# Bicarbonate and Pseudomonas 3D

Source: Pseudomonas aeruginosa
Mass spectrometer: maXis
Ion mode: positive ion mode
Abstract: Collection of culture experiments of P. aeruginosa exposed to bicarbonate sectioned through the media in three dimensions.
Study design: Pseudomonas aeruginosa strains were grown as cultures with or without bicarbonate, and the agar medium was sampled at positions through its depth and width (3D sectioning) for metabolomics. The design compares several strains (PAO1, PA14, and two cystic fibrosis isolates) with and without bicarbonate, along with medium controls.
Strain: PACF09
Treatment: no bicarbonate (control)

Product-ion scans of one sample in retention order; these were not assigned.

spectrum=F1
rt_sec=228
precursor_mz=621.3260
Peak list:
603.248 (46%)
540.003 (100%)
535.447 (49%)
533.076 (51%)
495.824 (45%)
490.039 (45%)
477.979 (60%)
406.222 (60%)
405.215 (82%)
386.773 (45%)
381.063 (50%)
334.976 (48%)
329.956 (46%)
318.113 (48%)
289.932 (51%)
269.944 (58%)
263.091 (46%)
256.109 (46%)
245.093 (46%)
199.178 (45%)
139.090 (53%)
120.082 (45%)

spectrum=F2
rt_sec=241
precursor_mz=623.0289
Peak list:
623.030 (50%)
541.004 (47%)
540.004 (100%)
474.993 (33%)
473.171 (35%)
457.712 (29%)
451.148 (27%)
433.975 (27%)
415.972 (28%)
391.973 (27%)
391.431 (30%)
375.115 (33%)
349.969 (29%)
333.964 (28%)
307.211 (30%)
290.935 (28%)
266.916 (30%)
259.079 (26%)
226.891 (27%)
192.042 (29%)
133.085 (29%)
123.999 (26%)

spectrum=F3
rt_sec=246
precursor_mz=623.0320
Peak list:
623.032 (100%)
618.139 (38%)
558.016 (34%)
541.008 (32%)
540.000 (62%)
511.356 (36%)
478.019 (54%)
477.981 (43%)
455.985 (49%)
408.178 (37%)
395.962 (30%)
390.126 (33%)
389.879 (37%)
351.107 (34%)
344.859 (32%)
333.965 (30%)
332.945 (33%)
323.306 (30%)
317.018 (36%)
312.891 (32%)
269.987 (34%)
136.073 (31%)

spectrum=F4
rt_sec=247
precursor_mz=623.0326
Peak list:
612.897 (43%)
558.036 (52%)
558.009 (44%)
541.006 (51%)
540.003 (100%)
516.953 (43%)
489.471 (48%)
475.987 (48%)
466.823 (42%)
433.978 (45%)
413.977 (85%)
413.185 (45%)
376.903 (43%)
316.159 (40%)
300.930 (42%)
284.961 (41%)
262.163 (55%)
248.917 (45%)
227.083 (59%)
224.958 (42%)
220.939 (45%)
86.100 (43%)

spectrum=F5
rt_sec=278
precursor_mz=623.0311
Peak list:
623.029 (100%)
559.007 (25%)
558.016 (23%)
550.267 (36%)
541.012 (27%)
540.008 (66%)
477.992 (36%)
459.917 (32%)
429.465 (23%)
413.982 (23%)
393.960 (43%)
375.134 (23%)
348.876 (26%)
311.964 (31%)
311.136 (24%)
306.326 (26%)
289.943 (23%)
270.922 (32%)
267.933 (27%)
243.134 (23%)
239.038 (23%)
164.934 (29%)

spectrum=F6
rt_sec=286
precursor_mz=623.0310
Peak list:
623.032 (48%)
589.847 (56%)
574.447 (46%)
567.134 (47%)
558.019 (50%)
557.917 (47%)
540.011 (81%)
455.984 (100%)
436.421 (48%)
396.026 (49%)
387.441 (50%)
373.991 (53%)
373.962 (47%)
351.959 (52%)
333.947 (47%)
321.918 (60%)
317.029 (54%)
277.111 (53%)
277.071 (47%)
262.988 (45%)
187.089 (59%)
97.992 (58%)

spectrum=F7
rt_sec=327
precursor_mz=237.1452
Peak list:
226.071 (8%)
209.072 (8%)
195.092 (30%)
194.084 (100%)
193.077 (38%)
192.068 (30%)
180.065 (36%)
179.063 (22%)
169.080 (7%)
168.073 (8%)
167.004 (10%)
155.062 (10%)
154.069 (9%)
152.160 (8%)
152.049 (9%)
150.015 (9%)
149.127 (7%)
143.087 (7%)
143.009 (8%)
139.054 (9%)
136.103 (9%)
85.054 (8%)

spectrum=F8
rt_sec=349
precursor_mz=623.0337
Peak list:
623.039 (94%)
621.530 (59%)
541.005 (58%)
540.012 (100%)
509.147 (57%)
422.107 (59%)
419.053 (60%)
394.900 (79%)
393.972 (98%)
388.844 (59%)
385.160 (58%)
376.167 (62%)
375.200 (76%)
331.116 (64%)
301.109 (57%)
297.300 (59%)
296.882 (73%)
284.938 (59%)
279.120 (64%)
277.972 (67%)
264.890 (69%)
222.912 (56%)

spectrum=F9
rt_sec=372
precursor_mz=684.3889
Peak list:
507.112 (7%)
449.204 (7%)
446.948 (6%)
438.202 (13%)
437.195 (29%)
415.229 (6%)
409.087 (6%)
356.086 (6%)
333.885 (6%)
279.100 (6%)
274.206 (7%)
273.206 (17%)
272.258 (5%)
272.202 (78%)
271.188 (16%)
271.115 (7%)
270.185 (100%)
268.177 (5%)
259.198 (7%)
242.273 (7%)
219.070 (6%)
138.067 (6%)

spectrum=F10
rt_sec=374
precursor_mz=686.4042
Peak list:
683.338 (13%)
683.300 (13%)
554.065 (12%)
519.185 (13%)
467.837 (11%)
453.160 (13%)
445.777 (11%)
440.797 (11%)
437.189 (33%)
400.899 (14%)
375.997 (12%)
361.047 (12%)
323.146 (12%)
293.120 (12%)
274.211 (11%)
273.207 (40%)
272.200 (100%)
271.193 (25%)
270.188 (35%)
228.136 (11%)
206.805 (13%)
137.056 (11%)

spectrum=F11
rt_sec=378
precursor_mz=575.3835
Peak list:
507.959 (8%)
471.063 (7%)
391.042 (9%)
374.145 (7%)
369.049 (8%)
366.103 (9%)
345.177 (9%)
335.194 (8%)
334.089 (7%)
331.163 (7%)
320.180 (11%)
304.142 (7%)
300.299 (8%)
295.199 (11%)
293.167 (7%)
289.199 (21%)
288.196 (100%)
286.191 (7%)
282.183 (10%)
239.093 (7%)
227.059 (8%)
184.083 (7%)

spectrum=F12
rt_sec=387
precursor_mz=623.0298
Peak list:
623.039 (100%)
621.153 (16%)
606.997 (21%)
601.271 (19%)
563.816 (33%)
519.420 (20%)
473.131 (24%)
470.170 (26%)
452.982 (18%)
414.132 (17%)
374.130 (19%)
364.906 (18%)
362.279 (29%)
356.315 (19%)
351.197 (16%)
340.870 (19%)
337.958 (17%)
318.198 (19%)
315.159 (25%)
314.810 (18%)
280.197 (20%)
274.055 (19%)

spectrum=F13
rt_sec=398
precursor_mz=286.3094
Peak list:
249.108 (21%)
241.923 (21%)
240.230 (20%)
231.057 (23%)
200.101 (22%)
198.089 (22%)
186.057 (22%)
184.071 (24%)
175.056 (21%)
174.087 (44%)
173.081 (36%)
172.079 (59%)
162.056 (23%)
159.065 (100%)
152.054 (20%)
147.068 (23%)
141.074 (23%)
135.124 (21%)
130.072 (26%)
120.042 (23%)
116.047 (24%)
109.063 (24%)

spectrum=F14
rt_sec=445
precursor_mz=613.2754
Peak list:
356.191 (7%)
355.685 (7%)
347.157 (7%)
337.190 (9%)
337.131 (16%)
337.107 (9%)
336.215 (8%)
336.128 (22%)
335.215 (26%)
335.125 (100%)
334.210 (7%)
333.238 (19%)
333.201 (9%)
328.268 (7%)
312.307 (7%)
310.224 (8%)
302.143 (16%)
301.212 (7%)
301.141 (29%)
283.832 (8%)
226.197 (7%)
109.105 (7%)

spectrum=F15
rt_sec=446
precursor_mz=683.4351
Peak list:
683.431 (100%)
601.475 (12%)
517.401 (13%)
433.991 (14%)
417.215 (13%)
412.180 (12%)
410.245 (17%)
408.210 (13%)
407.253 (13%)
401.866 (12%)
401.244 (12%)
384.278 (15%)
381.144 (12%)
370.329 (13%)
357.234 (15%)
320.076 (12%)
302.134 (17%)
217.921 (13%)
217.089 (15%)
135.112 (15%)
134.033 (17%)
89.058 (15%)

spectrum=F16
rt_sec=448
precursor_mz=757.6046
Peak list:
528.323 (3%)
482.313 (3%)
480.514 (4%)
477.217 (4%)
460.066 (4%)
394.232 (5%)
393.671 (3%)
392.442 (3%)
392.295 (11%)
391.298 (26%)
391.242 (4%)
390.298 (100%)
389.400 (3%)
389.192 (4%)
329.036 (3%)
308.197 (4%)
302.158 (3%)
301.137 (4%)
185.071 (4%)
184.072 (36%)
184.040 (4%)
86.096 (3%)

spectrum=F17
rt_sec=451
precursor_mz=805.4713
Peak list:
528.322 (32%)
527.396 (12%)
527.314 (100%)
515.133 (9%)
511.283 (10%)
505.564 (11%)
449.131 (10%)
438.146 (11%)
428.336 (12%)
380.174 (10%)
343.119 (11%)
301.133 (10%)
263.152 (9%)
199.147 (12%)
188.104 (11%)
184.102 (12%)
184.072 (38%)
171.141 (15%)
164.993 (11%)
164.921 (10%)
133.093 (9%)
124.997 (14%)

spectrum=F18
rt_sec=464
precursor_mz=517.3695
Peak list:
517.368 (100%)
512.809 (14%)
505.931 (12%)
498.115 (13%)
435.259 (12%)
434.293 (13%)
430.231 (13%)
409.203 (11%)
401.137 (15%)
349.244 (14%)
333.257 (13%)
291.960 (13%)
275.238 (12%)
265.761 (18%)
253.976 (12%)
252.272 (13%)
211.997 (12%)
211.083 (14%)
199.058 (14%)
166.090 (11%)
155.010 (12%)
151.971 (16%)

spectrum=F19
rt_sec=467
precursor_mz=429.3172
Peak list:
429.318 (100%)
387.371 (8%)
373.196 (13%)
370.184 (8%)
340.228 (8%)
326.328 (8%)
325.327 (15%)
324.325 (53%)
323.360 (9%)
317.199 (8%)
275.122 (9%)
270.196 (9%)
199.139 (9%)
189.060 (8%)
184.010 (8%)
175.075 (9%)
160.971 (11%)
160.074 (8%)
149.103 (9%)
137.097 (8%)
121.062 (9%)
107.090 (8%)

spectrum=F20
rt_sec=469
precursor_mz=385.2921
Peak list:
385.292 (100%)
329.216 (10%)
326.334 (11%)
325.327 (18%)
324.324 (11%)
293.290 (9%)
261.260 (9%)
256.265 (9%)
254.157 (12%)
247.198 (10%)
245.081 (9%)
237.091 (9%)
201.122 (10%)
163.074 (10%)
159.120 (13%)
149.137 (11%)
147.115 (11%)
136.112 (12%)
135.119 (9%)
124.999 (11%)
118.067 (11%)
113.092 (10%)

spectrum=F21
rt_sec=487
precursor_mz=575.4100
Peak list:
575.410 (100%)
455.332 (9%)
403.239 (13%)
399.363 (10%)
323.220 (16%)
319.229 (9%)
310.172 (10%)
302.808 (10%)
301.141 (13%)
295.192 (10%)
292.228 (10%)
271.160 (10%)
250.185 (12%)
250.066 (10%)
249.818 (9%)
247.208 (12%)
219.120 (9%)
205.101 (10%)
180.970 (9%)
175.996 (10%)
107.047 (11%)
95.088 (10%)

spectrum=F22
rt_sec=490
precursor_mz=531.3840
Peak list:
531.385 (100%)
493.273 (11%)
490.298 (24%)
489.296 (20%)
487.344 (11%)
484.304 (11%)
467.377 (11%)
420.070 (10%)
409.199 (10%)
397.284 (11%)
364.909 (10%)
359.205 (11%)
305.207 (15%)
301.140 (11%)
248.208 (13%)
247.202 (15%)
209.120 (12%)
205.102 (12%)
165.093 (15%)
147.107 (12%)
110.114 (14%)
109.099 (10%)

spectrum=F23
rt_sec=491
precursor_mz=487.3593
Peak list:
487.362 (100%)
466.101 (7%)
397.245 (8%)
386.046 (9%)
360.737 (7%)
349.273 (8%)
343.244 (7%)
337.209 (7%)
321.258 (9%)
309.185 (8%)
301.143 (7%)
295.045 (8%)
287.315 (7%)
223.098 (7%)
199.016 (6%)
159.113 (7%)
141.090 (6%)
140.064 (8%)
123.114 (8%)
121.101 (7%)
121.066 (10%)
114.024 (8%)

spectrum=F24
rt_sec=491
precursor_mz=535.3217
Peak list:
535.322 (57%)
533.413 (12%)
532.383 (14%)
490.188 (12%)
489.308 (12%)
449.224 (12%)
406.790 (11%)
383.270 (16%)
335.230 (11%)
325.250 (12%)
322.185 (12%)
299.062 (12%)
283.283 (13%)
282.279 (35%)
264.267 (100%)
252.268 (17%)
228.081 (11%)
217.083 (11%)
184.077 (12%)
169.031 (11%)
157.103 (12%)
82.063 (12%)

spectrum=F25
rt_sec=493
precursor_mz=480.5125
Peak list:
480.514 (100%)
478.324 (15%)
460.275 (12%)
343.220 (14%)
315.127 (12%)
295.113 (11%)
292.208 (12%)
287.157 (12%)
254.289 (12%)
217.220 (11%)
211.094 (11%)
184.071 (12%)
178.128 (11%)
177.111 (12%)
173.075 (11%)
157.061 (12%)
144.076 (19%)
133.088 (19%)
122.066 (15%)
119.084 (11%)
83.085 (13%)
59.012 (11%)

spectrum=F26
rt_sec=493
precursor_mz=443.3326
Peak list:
443.334 (100%)
441.397 (7%)
425.293 (7%)
389.345 (10%)
387.246 (8%)
370.321 (8%)
359.266 (8%)
302.172 (8%)
221.081 (11%)
215.035 (9%)
201.099 (8%)
198.002 (8%)
184.071 (7%)
170.126 (10%)
161.097 (7%)
147.855 (7%)
136.075 (7%)
135.119 (8%)
116.069 (8%)
111.080 (7%)
107.086 (8%)
95.088 (7%)

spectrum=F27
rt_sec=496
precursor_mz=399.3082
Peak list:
399.305 (100%)
397.312 (10%)
372.205 (12%)
298.274 (11%)
297.301 (13%)
296.296 (18%)
277.157 (15%)
264.263 (11%)
231.023 (10%)
195.034 (12%)
189.158 (11%)
187.135 (11%)
170.996 (12%)
161.842 (9%)
160.084 (10%)
158.101 (10%)
151.019 (9%)
135.112 (13%)
133.098 (10%)
123.078 (10%)
108.042 (11%)
84.078 (12%)

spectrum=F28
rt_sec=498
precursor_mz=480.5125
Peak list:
480.510 (100%)
478.329 (9%)
407.198 (13%)
354.138 (11%)
339.227 (10%)
303.234 (9%)
299.065 (9%)
298.314 (9%)
297.080 (8%)
285.300 (8%)
256.260 (25%)
245.199 (9%)
228.225 (16%)
225.062 (10%)
223.128 (9%)
202.140 (10%)
201.116 (13%)
191.186 (9%)
185.033 (9%)
172.086 (11%)
158.962 (10%)
153.090 (8%)

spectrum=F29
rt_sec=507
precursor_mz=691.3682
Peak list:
691.367 (100%)
603.305 (12%)
551.491 (12%)
499.753 (12%)
449.271 (13%)
412.132 (15%)
393.352 (13%)
393.285 (12%)
378.330 (13%)
368.438 (12%)
366.080 (13%)
363.285 (18%)
361.256 (16%)
305.259 (12%)
260.165 (11%)
209.129 (11%)
165.926 (12%)
158.024 (12%)
134.093 (12%)
133.087 (12%)
128.950 (12%)
124.092 (12%)

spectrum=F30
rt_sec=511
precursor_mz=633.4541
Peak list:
633.455 (100%)
448.139 (13%)
444.674 (15%)
376.251 (12%)
365.123 (11%)
363.321 (15%)
361.300 (14%)
353.264 (17%)
352.252 (36%)
351.249 (28%)
335.289 (13%)
325.254 (11%)
319.270 (13%)
309.172 (13%)
309.102 (11%)
308.187 (19%)
305.215 (20%)
303.262 (14%)
285.153 (12%)
242.211 (12%)
194.946 (12%)
156.074 (12%)

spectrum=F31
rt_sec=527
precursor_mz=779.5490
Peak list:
779.550 (100%)
777.601 (6%)
724.496 (5%)
597.487 (10%)
575.499 (5%)
485.250 (5%)
419.318 (5%)
363.253 (5%)
359.218 (4%)
317.174 (4%)
264.266 (4%)
256.316 (5%)
247.242 (6%)
221.144 (5%)
204.086 (5%)
187.149 (6%)
184.074 (30%)
146.984 (6%)
133.025 (4%)
126.057 (4%)
121.097 (5%)
86.100 (4%)

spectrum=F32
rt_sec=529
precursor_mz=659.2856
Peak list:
659.288 (100%)
600.496 (18%)
521.569 (20%)
520.617 (25%)
502.499 (36%)
379.272 (16%)
379.230 (18%)
363.222 (18%)
351.256 (17%)
343.234 (17%)
337.885 (16%)
335.300 (16%)
332.206 (18%)
325.222 (17%)
306.180 (18%)
287.271 (16%)
270.314 (16%)
265.265 (16%)
264.267 (25%)
247.164 (17%)
205.190 (17%)
71.082 (17%)

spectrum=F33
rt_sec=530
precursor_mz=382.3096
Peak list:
382.310 (100%)
365.309 (8%)
338.298 (8%)
312.329 (9%)
312.280 (9%)
278.861 (9%)
264.265 (17%)
261.070 (8%)
215.181 (8%)
184.074 (22%)
173.080 (9%)
172.073 (21%)
171.092 (8%)
168.015 (9%)
163.112 (8%)
159.075 (10%)
156.106 (9%)
138.999 (8%)
138.137 (10%)
121.097 (8%)
107.090 (9%)
93.083 (11%)

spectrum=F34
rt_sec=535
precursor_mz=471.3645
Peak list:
471.365 (100%)
468.535 (18%)
451.245 (11%)
434.385 (13%)
426.344 (16%)
372.279 (12%)
351.965 (11%)
342.177 (11%)
273.059 (13%)
269.964 (13%)
240.272 (14%)
215.087 (13%)
210.143 (13%)
205.085 (13%)
196.124 (11%)
190.105 (12%)
183.019 (11%)
164.147 (13%)
140.072 (11%)
137.095 (11%)
107.049 (12%)
81.070 (13%)

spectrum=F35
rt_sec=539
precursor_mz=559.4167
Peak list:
559.419 (100%)
557.302 (12%)
518.335 (9%)
517.326 (16%)
397.365 (35%)
395.171 (8%)
340.089 (8%)
329.162 (8%)
313.222 (9%)
301.154 (8%)
292.164 (9%)
286.178 (8%)
263.139 (11%)
233.104 (10%)
184.070 (8%)
175.151 (10%)
166.121 (8%)
162.085 (9%)
157.161 (9%)
155.057 (8%)
135.039 (10%)
134.102 (8%)

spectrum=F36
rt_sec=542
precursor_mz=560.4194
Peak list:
560.420 (100%)
558.552 (34%)
460.417 (45%)
396.284 (38%)
351.264 (43%)
350.899 (34%)
348.094 (37%)
339.159 (41%)
335.249 (37%)
305.200 (34%)
282.207 (34%)
271.141 (35%)
262.144 (33%)
251.181 (33%)
237.117 (38%)
199.170 (34%)
191.107 (39%)
179.098 (33%)
178.963 (38%)
167.119 (32%)
149.047 (45%)
101.072 (34%)

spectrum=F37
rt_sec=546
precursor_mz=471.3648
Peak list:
471.366 (100%)
469.332 (8%)
468.535 (9%)
468.383 (6%)
451.160 (5%)
450.489 (5%)
347.341 (5%)
332.260 (5%)
319.266 (5%)
307.287 (5%)
280.190 (5%)
258.276 (5%)
244.216 (5%)
226.146 (5%)
207.171 (5%)
205.019 (6%)
199.869 (6%)
163.145 (5%)
154.002 (7%)
133.103 (5%)
123.133 (5%)
105.037 (6%)

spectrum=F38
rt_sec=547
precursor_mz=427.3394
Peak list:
427.337 (100%)
385.273 (5%)
375.323 (5%)
365.334 (5%)
347.300 (5%)
325.326 (10%)
324.325 (28%)
311.300 (5%)
288.084 (5%)
287.167 (5%)
261.215 (5%)
249.212 (6%)
233.973 (5%)
202.157 (5%)
187.930 (5%)
184.075 (5%)
149.045 (6%)
133.927 (5%)
109.100 (5%)
101.070 (5%)
96.091 (6%)
79.050 (5%)

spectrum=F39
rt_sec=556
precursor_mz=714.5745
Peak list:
577.518 (37%)
575.503 (8%)
553.428 (5%)
487.345 (5%)
453.312 (5%)
401.293 (5%)
350.270 (7%)
349.245 (7%)
339.285 (5%)
313.275 (6%)
308.294 (14%)
265.262 (5%)
264.269 (8%)
264.166 (5%)
247.239 (7%)
240.241 (6%)
184.074 (100%)
177.122 (5%)
155.182 (5%)
125.003 (12%)
111.116 (5%)
107.088 (6%)

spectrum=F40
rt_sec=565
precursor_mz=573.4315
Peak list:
573.433 (100%)
571.447 (25%)
570.286 (12%)
531.389 (12%)
513.325 (13%)
480.589 (12%)
474.205 (12%)
363.199 (12%)
349.259 (12%)
339.202 (12%)
322.235 (12%)
294.148 (12%)
289.246 (11%)
266.153 (14%)
255.963 (11%)
247.108 (12%)
235.090 (11%)
195.005 (12%)
177.113 (11%)
155.144 (15%)
148.080 (12%)
120.967 (11%)

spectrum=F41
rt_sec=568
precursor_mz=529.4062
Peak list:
529.405 (100%)
527.419 (10%)
478.322 (9%)
445.391 (8%)
423.247 (8%)
409.244 (8%)
405.299 (9%)
398.387 (10%)
343.182 (10%)
327.254 (9%)
324.244 (10%)
313.148 (12%)
305.256 (8%)
260.165 (15%)
256.265 (10%)
253.210 (13%)
207.120 (8%)
192.917 (9%)
184.072 (16%)
177.135 (9%)
128.047 (9%)
124.090 (8%)

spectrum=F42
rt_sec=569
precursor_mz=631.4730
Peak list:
631.474 (100%)
605.245 (11%)
464.280 (11%)
409.264 (11%)
369.168 (10%)
364.299 (10%)
321.251 (11%)
319.149 (11%)
291.197 (12%)
260.161 (12%)
246.118 (11%)
230.121 (10%)
227.206 (16%)
224.020 (11%)
190.111 (11%)
184.074 (13%)
178.115 (11%)
137.058 (13%)
135.115 (10%)
133.086 (12%)
109.103 (11%)
86.034 (13%)

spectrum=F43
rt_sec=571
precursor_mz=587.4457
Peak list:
587.449 (100%)
585.380 (10%)
385.277 (10%)
377.255 (10%)
359.341 (10%)
348.290 (10%)
327.236 (10%)
319.188 (10%)
317.203 (12%)
293.207 (10%)
277.906 (12%)
263.205 (11%)
245.078 (12%)
233.156 (10%)
227.197 (10%)
219.117 (10%)
184.091 (13%)
183.216 (10%)
144.076 (10%)
136.085 (11%)
125.082 (11%)
81.069 (11%)

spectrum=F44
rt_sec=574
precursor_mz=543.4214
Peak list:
543.418 (100%)
541.892 (9%)
461.397 (10%)
437.335 (9%)
423.398 (8%)
407.284 (8%)
385.820 (10%)
324.330 (8%)
322.974 (9%)
319.188 (8%)
314.179 (8%)
295.131 (9%)
254.978 (8%)
245.073 (9%)
221.176 (9%)
216.118 (10%)
211.098 (8%)
187.051 (10%)
130.063 (9%)
117.073 (9%)
97.028 (9%)
57.965 (9%)

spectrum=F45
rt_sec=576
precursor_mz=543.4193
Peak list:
543.424 (100%)
540.588 (9%)
539.609 (9%)
479.674 (10%)
435.898 (9%)
407.320 (11%)
352.316 (10%)
327.063 (9%)
323.157 (9%)
319.139 (10%)
283.320 (9%)
270.242 (9%)
265.264 (10%)
256.253 (10%)
230.133 (9%)
209.176 (11%)
184.078 (9%)
178.057 (10%)
153.029 (9%)
144.002 (9%)
127.115 (10%)
107.092 (9%)

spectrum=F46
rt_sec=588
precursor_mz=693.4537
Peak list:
693.451 (100%)
691.441 (15%)
652.598 (16%)
550.491 (17%)
549.484 (22%)
505.343 (37%)
437.216 (19%)
434.285 (15%)
393.309 (18%)
349.240 (15%)
335.220 (22%)
311.307 (16%)
266.270 (15%)
259.153 (15%)
242.217 (15%)
239.230 (15%)
212.092 (16%)
211.094 (26%)
189.114 (17%)
185.083 (15%)
184.071 (34%)
139.149 (17%)

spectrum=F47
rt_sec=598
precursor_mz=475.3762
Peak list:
475.377 (44%)
473.500 (14%)
473.394 (13%)
473.351 (21%)
457.311 (13%)
432.394 (15%)
419.293 (12%)
418.253 (19%)
417.258 (25%)
362.199 (14%)
361.188 (100%)
306.130 (28%)
305.132 (69%)
286.036 (16%)
249.071 (42%)
215.043 (13%)
177.095 (14%)
172.110 (20%)
165.162 (25%)
164.124 (13%)
107.049 (15%)
78.040 (13%)

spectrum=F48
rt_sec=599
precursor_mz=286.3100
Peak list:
284.296 (17%)
212.115 (9%)
204.067 (9%)
200.066 (13%)
197.088 (9%)
196.968 (9%)
194.870 (15%)
188.068 (41%)
187.055 (12%)
186.056 (45%)
185.965 (9%)
176.065 (12%)
175.063 (100%)
174.057 (24%)
168.987 (9%)
163.063 (9%)
148.075 (9%)
147.068 (31%)
146.059 (20%)
118.082 (11%)
83.060 (9%)
50.995 (9%)

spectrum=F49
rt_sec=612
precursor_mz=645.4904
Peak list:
645.494 (100%)
628.606 (12%)
625.510 (10%)
562.207 (9%)
438.287 (10%)
434.293 (12%)
433.370 (9%)
348.160 (16%)
320.222 (9%)
314.274 (11%)
307.193 (10%)
307.116 (12%)
265.269 (26%)
264.269 (38%)
255.248 (11%)
252.265 (11%)
238.019 (11%)
177.180 (9%)
177.119 (13%)
138.053 (10%)
124.085 (20%)
87.043 (9%)

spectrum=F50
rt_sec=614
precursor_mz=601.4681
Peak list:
601.461 (100%)
557.513 (12%)
555.502 (12%)
545.414 (14%)
510.776 (13%)
347.152 (15%)
291.217 (13%)
267.266 (12%)
237.139 (13%)
233.156 (13%)
228.998 (12%)
210.085 (12%)
197.069 (12%)
194.161 (11%)
184.087 (15%)
182.085 (13%)
166.098 (15%)
161.133 (17%)
161.067 (12%)
137.042 (12%)
132.098 (13%)
124.086 (12%)

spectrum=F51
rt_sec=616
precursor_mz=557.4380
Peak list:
557.440 (100%)
541.462 (7%)
456.173 (8%)
420.393 (7%)
378.151 (7%)
313.187 (8%)
311.188 (6%)
291.234 (7%)
286.975 (7%)
202.138 (6%)
187.029 (7%)
182.085 (9%)
179.133 (7%)
164.149 (7%)
161.130 (8%)
152.103 (9%)
151.107 (6%)
111.089 (7%)
104.069 (6%)
101.068 (7%)
100.047 (8%)
95.086 (8%)

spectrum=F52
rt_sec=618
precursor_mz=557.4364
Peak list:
557.443 (100%)
555.462 (27%)
555.409 (21%)
554.860 (16%)
499.433 (14%)
492.373 (14%)
473.425 (14%)
351.223 (17%)
272.258 (15%)
251.092 (14%)
222.947 (19%)
203.136 (15%)
193.010 (15%)
177.106 (14%)
159.133 (16%)
147.057 (14%)
133.103 (14%)
129.054 (20%)
124.085 (15%)
121.101 (17%)
97.099 (15%)
95.098 (13%)

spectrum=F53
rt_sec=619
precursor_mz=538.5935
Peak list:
538.590 (100%)
536.611 (20%)
535.316 (18%)
523.534 (24%)
522.531 (36%)
521.572 (22%)
520.575 (31%)
447.423 (19%)
302.306 (32%)
294.144 (19%)
286.307 (37%)
285.293 (18%)
284.290 (51%)
282.313 (42%)
268.021 (19%)
266.287 (42%)
256.259 (25%)
254.252 (26%)
174.064 (19%)
168.105 (17%)
101.069 (35%)
85.103 (22%)

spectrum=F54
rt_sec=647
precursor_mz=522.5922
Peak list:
522.588 (100%)
520.417 (5%)
519.325 (5%)
436.292 (4%)
417.370 (5%)
376.352 (5%)
339.781 (4%)
339.184 (4%)
323.121 (4%)
284.295 (4%)
247.158 (4%)
212.104 (4%)
209.003 (4%)
206.156 (4%)
204.163 (4%)
190.171 (4%)
169.070 (5%)
168.102 (4%)
159.085 (4%)
101.066 (5%)
97.101 (4%)
88.076 (5%)

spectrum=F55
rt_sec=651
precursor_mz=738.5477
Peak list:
738.547 (100%)
736.982 (11%)
736.928 (11%)
736.508 (15%)
736.442 (22%)
735.486 (13%)
696.431 (11%)
619.632 (11%)
597.479 (16%)
596.483 (11%)
519.410 (12%)
456.269 (13%)
299.053 (11%)
235.199 (12%)
185.071 (14%)
184.095 (13%)
184.073 (28%)
165.123 (13%)
164.004 (26%)
127.063 (11%)
124.085 (11%)
123.117 (14%)

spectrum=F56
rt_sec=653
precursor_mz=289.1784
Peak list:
248.105 (8%)
201.088 (9%)
200.107 (9%)
198.083 (8%)
188.066 (15%)
187.053 (10%)
177.071 (10%)
176.067 (26%)
175.063 (100%)
172.081 (9%)
159.071 (9%)
149.069 (9%)
148.092 (8%)
148.066 (9%)
147.066 (29%)
146.064 (15%)
144.085 (8%)
130.062 (14%)
124.087 (13%)
121.062 (9%)
63.077 (10%)
57.011 (10%)

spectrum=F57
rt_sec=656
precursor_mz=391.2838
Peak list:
391.285 (100%)
389.253 (73%)
389.181 (59%)
376.179 (53%)
323.261 (88%)
308.236 (58%)
292.184 (53%)
245.090 (61%)
212.107 (57%)
212.005 (58%)
209.133 (55%)
201.133 (56%)
195.094 (55%)
165.158 (64%)
165.134 (52%)
149.022 (52%)
134.098 (94%)
120.156 (52%)
106.064 (59%)
101.074 (58%)
81.065 (68%)
68.920 (61%)

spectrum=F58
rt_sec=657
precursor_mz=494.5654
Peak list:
494.565 (100%)
492.524 (11%)
492.347 (7%)
492.312 (8%)
479.470 (7%)
439.854 (6%)
421.205 (7%)
401.659 (8%)
359.188 (7%)
344.218 (8%)
324.169 (7%)
270.318 (7%)
244.273 (9%)
218.091 (6%)
216.782 (7%)
209.084 (7%)
175.146 (6%)
167.979 (7%)
167.086 (7%)
147.078 (8%)
123.116 (7%)
101.065 (10%)

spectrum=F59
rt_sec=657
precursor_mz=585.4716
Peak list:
585.466 (100%)
583.459 (21%)
582.427 (18%)
519.430 (14%)
517.447 (20%)
497.189 (15%)
494.409 (13%)
375.054 (13%)
331.225 (15%)
306.160 (14%)
292.089 (13%)
267.823 (14%)
239.152 (13%)
238.258 (18%)
237.222 (15%)
233.113 (15%)
205.190 (14%)
176.989 (14%)
162.995 (14%)
148.085 (16%)
139.107 (16%)
109.100 (23%)

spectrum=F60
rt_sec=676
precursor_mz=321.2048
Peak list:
305.211 (47%)
303.180 (51%)
302.239 (38%)
282.154 (36%)
275.245 (38%)
248.231 (38%)
240.125 (40%)
222.183 (38%)
222.005 (43%)
220.178 (35%)
211.124 (39%)
197.097 (50%)
192.153 (36%)
172.082 (37%)
168.005 (41%)
164.111 (43%)
138.978 (38%)
128.989 (39%)
112.048 (48%)
110.058 (100%)
99.042 (37%)
97.048 (55%)

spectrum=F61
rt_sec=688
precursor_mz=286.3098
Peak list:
259.192 (9%)
215.143 (10%)
200.072 (12%)
188.069 (33%)
187.067 (11%)
186.053 (59%)
176.067 (18%)
175.063 (100%)
174.053 (18%)
165.088 (11%)
158.059 (10%)
151.090 (11%)
148.085 (10%)
147.066 (20%)
146.059 (31%)
133.053 (11%)
124.088 (23%)
124.055 (11%)
108.092 (12%)
105.072 (11%)
89.955 (14%)
84.049 (14%)

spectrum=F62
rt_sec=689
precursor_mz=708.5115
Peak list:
705.464 (9%)
667.246 (11%)
665.470 (11%)
664.459 (41%)
663.540 (12%)
663.451 (81%)
609.393 (20%)
608.396 (56%)
607.388 (100%)
552.331 (27%)
551.420 (11%)
551.329 (83%)
496.263 (10%)
495.258 (37%)
439.200 (18%)
423.373 (9%)
343.223 (8%)
253.144 (11%)
185.082 (15%)
173.155 (11%)
163.099 (10%)
77.043 (9%)

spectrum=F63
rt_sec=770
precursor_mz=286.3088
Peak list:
224.878 (15%)
201.128 (16%)
189.078 (22%)
188.072 (13%)
187.075 (19%)
186.053 (50%)
185.109 (16%)
176.079 (14%)
175.128 (15%)
175.062 (100%)
160.080 (22%)
150.100 (15%)
147.129 (14%)
147.069 (27%)
146.094 (15%)
146.059 (51%)
138.093 (22%)
133.057 (16%)
130.065 (14%)
124.086 (21%)
92.062 (18%)
64.078 (18%)

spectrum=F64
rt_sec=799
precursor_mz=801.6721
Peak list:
741.712 (14%)
662.615 (14%)
659.595 (13%)
619.515 (19%)
602.589 (26%)
533.912 (14%)
519.266 (15%)
512.192 (14%)
483.246 (18%)
473.754 (14%)
417.987 (13%)
393.309 (17%)
372.785 (16%)
352.211 (13%)
315.135 (14%)
282.969 (15%)
265.268 (15%)
185.079 (14%)
184.825 (14%)
184.074 (100%)
175.817 (15%)
163.003 (17%)

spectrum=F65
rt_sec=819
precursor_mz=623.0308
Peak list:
623.024 (100%)
564.188 (24%)
550.309 (22%)
539.999 (76%)
522.727 (24%)
496.192 (27%)
477.982 (32%)
474.715 (25%)
462.756 (28%)
436.840 (27%)
415.969 (42%)
399.785 (23%)
371.972 (24%)
371.313 (24%)
322.971 (44%)
310.995 (22%)
290.928 (23%)
249.896 (27%)
238.875 (26%)
176.076 (23%)
120.084 (25%)
115.977 (24%)

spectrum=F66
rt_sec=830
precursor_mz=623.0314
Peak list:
623.032 (100%)
540.011 (87%)
538.049 (33%)
503.917 (31%)
496.736 (34%)
478.025 (47%)
477.990 (44%)
466.737 (42%)
465.788 (34%)
450.072 (54%)
447.238 (31%)
411.978 (33%)
397.455 (30%)
390.994 (30%)
389.255 (38%)
371.968 (29%)
354.019 (30%)
300.106 (30%)
289.943 (34%)
250.003 (34%)
237.253 (35%)
125.993 (38%)
